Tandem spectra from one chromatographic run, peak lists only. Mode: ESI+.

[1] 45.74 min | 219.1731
major, 15-100%: m/z 149.175 / 203.098
minor, 0-15%: m/z 71.098 / 81.037 / 121.132 / 123.150 / 135.063 / 158.194 / 159.083 / 160.061 / 163.180 / 173.084 / 175.079 / 177.174 / 177.967 / 190.232 / 191.246 / 201.178 / 203.853

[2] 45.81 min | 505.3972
major, 15-100%: m/z 345.229 / 387.397 / 417.337 / 433.447 / 443.416 / 487.484 / 488.464
minor, 0-15%: m/z 151.174 / 174.077 / 177.209 / 205.021 / 217.090 / 219.178 / 246.209 / 255.188 / 276.259 / 335.309 / 415.493 / 432.524 / 434.435 / 445.466 / 459.451 / 460.667 / 461.464 / 469.423 / 473.788 / 496.810 / 497.485

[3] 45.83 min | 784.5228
major, 15-100%: m/z 184.073 / 203.143 / 219.174 / 220.177
minor, 0-15%: m/z 118.158 / 120.966 / 125.000 / 146.981 / 150.908 / 163.113 / 204.146 / 230.184 / 260.165 / 261.166 / 262.263 / 264.987 / 271.066 / 325.271 / 326.278 / 339.290 / 340.294 / 346.175 / 347.172 / 437.341 / 446.228 / 574.029 / 621.343

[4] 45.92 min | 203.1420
major, 15-100%: m/z 121.069 / 132.915 / 143.049 / 145.083 / 161.128 / 175.130 / 185.184 / 188.159
minor, 0-15%: m/z 57.020 / 62.952 / 109.003 / 119.112 / 123.037 / 124.054 / 135.087 / 142.185 / 147.127 / 161.937 / 167.206 / 170.075 / 171.084 / 176.000

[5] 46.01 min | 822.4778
major, 15-100%: m/z 604.475
minor, 0-15%: m/z 386.282 / 425.443 / 460.409 / 483.302 / 484.312 / 518.326 / 570.625 / 584.253 / 586.416 / 623.688 / 637.740 / 648.802 / 657.253 / 667.754 / 724.609 / 735.573 / 737.717 / 762.530 / 763.750 / 766.580 / 778.961 / 779.726 / 780.711 / 787.713 / 804.714 / 805.753 / 807.489

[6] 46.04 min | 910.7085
major, 15-100%: m/z 283.062 / 284.961 / 473.453 / 474.242 / 648.693 / 649.709 / 650.648 / 691.421 / 692.414 / 791.542 / 792.606 / 850.737 / 892.774 / 893.701
minor, 0-15%: m/z 284.217 / 341.128 / 345.244 / 475.355 / 726.163 / 776.114 / 808.623 / 824.040 / 825.604 / 826.644 / 851.878 / 852.696 / 867.756 / 874.680

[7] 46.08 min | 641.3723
major, 15-100%: m/z 194.991 / 469.490 / 517.512 / 581.483 / 583.563 / 585.553 / 623.624 / 624.529
minor, 0-15%: m/z 243.252 / 312.258 / 319.261 / 340.037 / 359.223 / 387.686 / 413.354 / 441.401 / 496.287 / 529.461 / 553.270 / 565.616 / 567.487 / 578.633 / 580.794 / 584.460 / 609.731 / 613.578 / 622.590 / 632.971

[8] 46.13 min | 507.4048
major, 15-100%: m/z 489.476 / 490.492
minor, 0-15%: m/z 123.117 / 149.135 / 209.890 / 243.017 / 249.792 / 249.808 / 254.860 / 292.097 / 297.168 / 336.367 / 378.285 / 409.112 / 472.447

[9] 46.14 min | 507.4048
major, 15-100%: m/z 489.469 / 490.430
minor, 0-15%: m/z 224.914 / 239.284 / 253.057 / 311.269 / 349.367 / 392.178 / 395.338 / 407.465 / 409.345 / 417.486 / 419.364 / 434.508 / 435.534 / 447.424 / 448.342 / 449.331 / 450.013 / 457.784 / 461.489 / 463.424 / 464.283 / 471.421 / 472.462 / 473.308 / 479.583 / 491.337

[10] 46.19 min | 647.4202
major, 15-100%: m/z 535.297 / 591.358 / 647.422
minor, 0-15%: m/z 479.234

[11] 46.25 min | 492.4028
major, 15-100%: m/z 270.242 / 492.407
minor, 0-15%: m/z 95.086 / 122.135 / 149.023 / 207.244 / 216.866 / 245.160 / 332.967 / 369.253 / 415.198 / 474.435

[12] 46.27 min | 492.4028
major, 15-100%: m/z 447.318
minor, 0-15%: m/z 141.077 / 289.059 / 432.356 / 474.428 / 475.503

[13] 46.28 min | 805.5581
major, 15-100%: m/z 370.185 / 588.403
minor, 0-15%: m/z 219.140 / 241.111

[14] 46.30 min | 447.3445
major, 15-100%: m/z 85.067 / 99.074 / 141.074 / 289.120 / 307.197
minor, 0-15%: m/z 83.060 / 148.938 / 286.908 / 287.984

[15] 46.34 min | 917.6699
major, 15-100%: m/z 469.375 / 470.364 / 471.353

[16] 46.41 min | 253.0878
major, 15-100%: m/z 59.079 / 193.019 / 195.043 / 196.139 / 211.009 / 235.232 / 236.230
minor, 0-15%: m/z 109.016 / 113.074 / 123.106 / 127.114 / 137.059 / 138.093 / 149.186 / 151.012 / 153.118 / 155.017 / 165.200 / 169.014 / 175.015 / 177.152 / 179.151 / 189.212 / 197.089 / 207.265 / 217.212 / 218.251 / 225.219

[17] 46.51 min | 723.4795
major, 15-100%: m/z 146.982 / 540.474
minor, 0-15%: m/z 91.054 / 93.070 / 95.085 / 105.070 / 117.070 / 119.085 / 121.101 / 128.953 / 131.085 / 159.117 / 169.099 / 173.133 / 184.072 / 201.164 / 266.286 / 267.285 / 280.264 / 359.263 / 360.260 / 364.262 / 365.263 / 500.481 / 535.299 / 591.359 / 647.424 / 664.466

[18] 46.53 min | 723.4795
major, 15-100%: m/z 664.534
minor, 0-15%: m/z 359.221 / 360.342 / 361.310 / 362.343 / 363.312 / 364.282 / 365.335 / 540.557 / 582.523 / 599.750 / 625.642 / 647.580 / 665.601 / 704.763 / 705.639 / 706.560

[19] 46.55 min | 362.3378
major, 15-100%: m/z 95.087 / 123.086 / 135.107 / 150.961 / 152.136 / 175.115 / 187.049 / 189.203 / 193.217 / 233.197 / 249.156 / 251.212 / 264.277 / 266.155 / 281.069 / 288.337 / 291.342 / 298.071 / 299.174 / 304.210 / 305.209 / 306.292 / 319.695 / 320.376 / 326.390 / 343.704 / 345.406
minor, 0-15%: m/z 155.008

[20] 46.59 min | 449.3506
major, 15-100%: m/z 85.031 / 99.039 / 141.016 / 142.129 / 289.115 / 290.103 / 291.109 / 308.148 / 309.234 / 431.486
minor, 0-15%: m/z 86.017 / 87.119 / 100.088 / 143.149 / 149.006 / 149.948 / 150.958 / 253.271 / 277.327 / 307.174 / 347.387 / 389.329 / 391.437 / 393.167 / 405.488 / 407.427 / 430.491 / 432.387

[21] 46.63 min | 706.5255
major, 15-100%: m/z 184.073 / 185.077
minor, 0-15%: m/z 125.000 / 186.077

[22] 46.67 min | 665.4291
major, 15-100%: m/z 609.425 / 647.494
minor, 0-15%: m/z 471.477 / 553.378 / 591.423

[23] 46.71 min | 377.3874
major, 15-100%: m/z 167.200 / 359.377
minor, 0-15%: m/z 95.127 / 97.093 / 109.049 / 123.055 / 137.027 / 149.010 / 151.138 / 177.228 / 191.145 / 195.162 / 205.151 / 251.242 / 263.289 / 275.277 / 293.347 / 317.210 / 319.045 / 320.294 / 321.239 / 335.404 / 341.411 / 349.382 / 358.440 / 360.299 / 361.411 / 369.103

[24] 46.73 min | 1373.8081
major, 15-100%: m/z 395.432 / 696.444 / 760.316 / 813.699 / 844.775 / 1010.567 / 1039.256 / 1069.386 / 1141.945 / 1223.308 / 1286.379 / 1289.063 / 1299.802 / 1301.205 / 1329.949 / 1342.146 / 1343.884 / 1346.738 / 1350.643 / 1353.312 / 1355.214 / 1356.507
minor, 0-15%: m/z 400.315 / 906.718 / 1002.860 / 1063.199 / 1314.299 / 1351.710

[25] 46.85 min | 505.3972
major, 15-100%: m/z 487.534 / 488.451
minor, 0-15%: m/z 152.985 / 194.232 / 199.242 / 231.108 / 252.211 / 266.277 / 269.224 / 279.306 / 297.368 / 317.133 / 333.688 / 337.201 / 371.270 / 433.345 / 445.009 / 445.817 / 447.445 / 458.508 / 459.852 / 461.156 / 473.723 / 478.503 / 479.112 / 485.395 / 486.565 / 497.406

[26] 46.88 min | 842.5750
major, 15-100%: m/z 198.962 / 366.390 / 393.063 / 445.470 / 463.363 / 487.276 / 513.620 / 561.883 / 602.559 / 623.987 / 657.695 / 667.776 / 726.548 / 740.504 / 741.551 / 768.707 / 769.906 / 782.695 / 787.486 / 796.626 / 806.505 / 824.829 / 825.713
minor, 0-15%: m/z 184.040 / 502.525 / 643.685 / 688.737 / 812.119

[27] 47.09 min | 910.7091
major, 15-100%: m/z 311.305 / 575.244 / 628.298 / 648.533 / 649.643 / 650.541 / 651.473 / 701.651 / 711.684 / 716.828 / 726.533 / 728.739 / 784.009 / 793.635 / 802.689 / 810.560 / 823.757 / 826.381 / 831.646 / 849.706 / 850.814 / 851.692 / 852.722 / 866.918 / 867.696 / 879.810 / 892.687 / 910.707

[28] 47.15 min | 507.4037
major, 15-100%: m/z 489.377
minor, 0-15%: m/z 125.075 / 207.144 / 242.805 / 253.061 / 271.052 / 292.179 / 300.323 / 327.307 / 405.371 / 409.469 / 433.385 / 435.467 / 445.465 / 447.263 / 448.473 / 449.759 / 451.483 / 461.492 / 462.538 / 465.501 / 471.454 / 475.504 / 477.433 / 479.659 / 489.980 / 490.581 / 491.298

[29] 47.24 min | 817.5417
major, 15-100%: m/z 198.908 / 219.115 / 576.393 / 632.482 / 688.500 / 744.407
minor, 0-15%: m/z 179.145 / 184.081 / 203.094 / 219.936 / 235.153 / 461.211 / 463.321 / 464.241 / 470.284 / 515.336 / 520.250 / 526.231 / 535.375 / 537.414 / 641.719 / 663.699 / 687.666 / 742.228 / 742.937 / 759.769 / 799.672 / 800.760

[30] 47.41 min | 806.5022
major, 15-100%: m/z 370.173 / 588.340 / 806.506
minor, 0-15%: m/z 152.006 / 184.073 / 185.076 / 199.169 / 219.174 / 241.156 / 309.278 / 463.220

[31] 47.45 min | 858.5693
major, 15-100%: m/z 184.073 / 207.998 / 283.018
minor, 0-15%: m/z 124.999 / 145.187 / 275.926 / 284.021 / 311.352 / 320.859 / 344.302 / 473.877 / 506.187 / 551.145 / 554.720 / 675.527 / 771.492 / 779.644 / 858.568

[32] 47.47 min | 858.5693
major, 15-100%: m/z 283.098 / 597.482 / 598.551 / 651.617 / 659.866 / 673.688 / 683.689 / 770.709 / 771.644 / 784.624 / 798.961 / 799.785 / 800.752 / 801.824 / 802.802 / 822.938 / 840.725 / 841.437
minor, 0-15%: m/z 184.004 / 520.836 / 575.542 / 664.383 / 704.498 / 718.906 / 747.695 / 788.489 / 823.743 / 830.576

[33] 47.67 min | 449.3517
major, 15-100%: m/z 85.052 / 99.080 / 141.012 / 142.039 / 148.931 / 149.896 / 289.082 / 290.138 / 291.126 / 308.172 / 309.177 / 431.488
minor, 0-15%: m/z 86.009 / 100.057 / 143.021 / 150.938 / 166.933 / 167.954 / 169.018 / 277.242 / 307.256 / 337.286 / 389.347 / 391.370 / 393.363 / 413.428 / 430.425 / 432.430

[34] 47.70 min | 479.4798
major, 15-100%: m/z 109.032 / 123.007 / 125.041 / 151.043 / 193.108 / 389.424 / 407.393 / 425.413 / 443.489 / 461.501
minor, 0-15%: m/z 111.050 / 137.020 / 138.997 / 153.055 / 165.113 / 179.114 / 191.217 / 207.222 / 235.165 / 297.238 / 305.252 / 309.284 / 311.260 / 319.330 / 323.289 / 371.411 / 405.430 / 462.399

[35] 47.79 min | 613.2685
major, 15-100%: m/z 239.142 / 327.262 / 339.987 / 596.164
minor, 0-15%: m/z 221.268 / 269.193 / 593.811 / 594.869

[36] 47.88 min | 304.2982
major, 15-100%: m/z 262.262 / 269.246 / 286.302 / 287.265
minor, 0-15%: m/z 94.934 / 99.113 / 113.066 / 122.087 / 136.021 / 137.184 / 149.158 / 164.171 / 165.191 / 175.007 / 179.162 / 200.118 / 216.216 / 219.018 / 226.172 / 227.136 / 243.274 / 245.148 / 246.234 / 258.852 / 261.329 / 263.170 / 288.190 / 295.751

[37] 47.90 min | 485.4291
major, 15-100%: m/z 344.189 / 429.261 / 467.467
minor, 0-15%: m/z 329.233 / 330.244 / 331.237 / 343.210 / 345.329 / 353.309 / 373.257 / 425.308 / 426.201 / 427.384 / 430.241 / 466.487 / 468.356

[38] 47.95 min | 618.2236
major, 15-100%: m/z 557.607 / 558.492 / 560.458 / 599.619 / 600.606 / 601.608
minor, 0-15%: m/z 197.852 / 239.182 / 283.341 / 316.145 / 445.515 / 463.650 / 466.737 / 488.498 / 501.355 / 505.511 / 529.706 / 541.579 / 542.676 / 544.767 / 545.581 / 555.521 / 556.916 / 559.343 / 562.414 / 574.708 / 575.960 / 582.611

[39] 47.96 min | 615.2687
major, 15-100%: m/z 239.203 / 327.357 / 342.058 / 597.520 / 598.354
minor, 0-15%: m/z 199.199 / 203.177 / 240.163 / 241.212 / 269.325 / 270.286 / 340.109 / 341.142 / 406.058 / 415.406 / 475.773 / 502.544 / 503.552 / 516.533 / 555.539 / 557.583 / 595.809 / 596.630 / 606.028 / 607.096

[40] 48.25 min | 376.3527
major, 15-100%: m/z 222.158 / 320.381 / 358.337 / 359.332
minor, 0-15%: m/z 124.076 / 139.113 / 152.075 / 163.180 / 185.097 / 193.160 / 261.267 / 278.188 / 280.285 / 290.860 / 293.220 / 294.251 / 302.227 / 316.252 / 317.118 / 318.324 / 319.304 / 321.282 / 331.343 / 332.073 / 334.289 / 335.312 / 341.286 / 345.269

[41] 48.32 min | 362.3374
major, 15-100%: m/z 232.130 / 250.071 / 306.347 / 316.314 / 344.325 / 345.272
minor, 0-15%: m/z 83.064 / 95.118 / 109.068 / 120.048 / 123.118 / 133.070 / 168.999 / 170.981 / 206.262 / 207.154 / 221.283 / 224.258 / 226.160 / 259.963 / 262.218 / 278.117 / 302.239 / 307.161 / 319.100 / 320.161 / 326.328 / 334.695

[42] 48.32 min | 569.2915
major, 15-100%: m/z 401.106 / 457.168 / 513.231
minor, 0-15%: m/z 345.043

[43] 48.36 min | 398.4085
major, 15-100%: m/z 268.327 / 299.279 / 354.426 / 380.427 / 381.427
minor, 0-15%: m/z 109.069 / 170.222 / 199.128 / 210.078 / 227.086 / 249.120 / 263.127 / 269.308 / 273.307 / 287.225 / 296.362 / 314.074 / 325.404 / 338.271 / 339.318 / 340.248 / 342.311 / 343.000 / 343.771 / 352.388 / 353.430 / 356.116 / 368.386

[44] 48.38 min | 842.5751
major, 15-100%: m/z 184.073 / 463.217 / 464.221
minor, 0-15%: m/z 91.942 / 97.083 / 153.073 / 201.944 / 249.082 / 272.162 / 312.002 / 312.185 / 389.836 / 393.039 / 425.378 / 606.294 / 658.854 / 694.985 / 741.444 / 777.234

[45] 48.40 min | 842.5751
major, 15-100%: m/z 768.651 / 824.593
minor, 0-15%: m/z 184.124 / 393.131 / 463.404 / 464.303 / 485.348 / 546.385 / 548.648 / 577.309 / 578.514 / 651.667 / 657.719 / 674.873 / 725.619 / 740.702 / 741.676 / 755.693 / 767.568 / 782.763 / 783.806 / 784.534 / 785.355 / 786.563 / 806.787 / 807.730 / 814.641 / 825.673

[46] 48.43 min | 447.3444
major, 15-100%: m/z 85.036 / 99.068 / 141.043 / 148.966 / 289.124 / 307.192
minor, 0-15%: m/z 287.033 / 429.424

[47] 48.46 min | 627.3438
major, 15-100%: m/z 265.264 / 315.017 / 339.278 / 341.305 / 342.349 / 353.169 / 451.168 / 541.120 / 568.812 / 571.515 / 585.055 / 608.638 / 609.655 / 610.569
minor, 0-15%: m/z 145.039 / 289.342 / 321.347 / 340.343 / 343.374 / 345.394 / 371.416 / 469.545 / 497.353 / 527.613 / 542.310 / 569.573 / 570.280 / 586.065

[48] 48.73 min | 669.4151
major, 15-100%: m/z 295.340 / 609.502 / 611.435 / 650.654 / 651.562 / 652.478
minor, 0-15%: m/z 367.211 / 401.381 / 402.313 / 475.571 / 479.316 / 493.683 / 507.606 / 525.361 / 535.329 / 536.466 / 545.634 / 557.506 / 564.663 / 567.426 / 570.276 / 575.514 / 610.603 / 623.572 / 626.666 / 633.470 / 649.259 / 660.772

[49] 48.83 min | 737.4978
major, 15-100%: m/z 184.032 / 435.479 / 482.553 / 483.531 / 531.508 / 545.527 / 552.679 / 589.619 / 596.587 / 639.656 / 652.664 / 677.591 / 678.622 / 679.575 / 701.748 / 702.614 / 718.616 / 719.765 / 720.781 / 728.915
minor, 0-15%: m/z 333.761 / 363.112 / 501.688 / 592.678 / 604.771 / 612.389 / 661.795 / 691.789

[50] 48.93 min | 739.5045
major, 15-100%: m/z 154.984 / 210.961 / 247.277 / 265.233 / 285.251 / 303.259 / 321.305 / 401.300 / 419.291 / 457.337 / 475.289 / 603.706 / 679.632 / 681.646 / 721.657
minor, 0-15%: m/z 173.066 / 191.067 / 323.331 / 529.672 / 612.627 / 641.448 / 666.084 / 679.012 / 680.511 / 683.682 / 710.783 / 720.831 / 722.660

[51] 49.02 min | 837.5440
major, 15-100%: m/z 481.307 / 499.370 / 652.622 / 696.651 / 752.644 / 763.661 / 777.679 / 778.744 / 819.662
minor, 0-15%: m/z 483.473 / 484.419 / 487.362 / 498.361 / 555.499 / 575.746 / 577.624 / 581.367 / 643.414 / 651.863 / 743.787 / 749.536 / 779.807 / 781.562 / 795.533 / 802.065 / 802.761 / 805.879 / 820.718

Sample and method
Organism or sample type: Homo sapiens
MS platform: LTQ Orbitrap Velos
Sample: method: lipidomics, positive mode; time: 18 hours; material: Calu-3 2B4 cells; treatment: MERS-CoV delta35 mutant infection
Title: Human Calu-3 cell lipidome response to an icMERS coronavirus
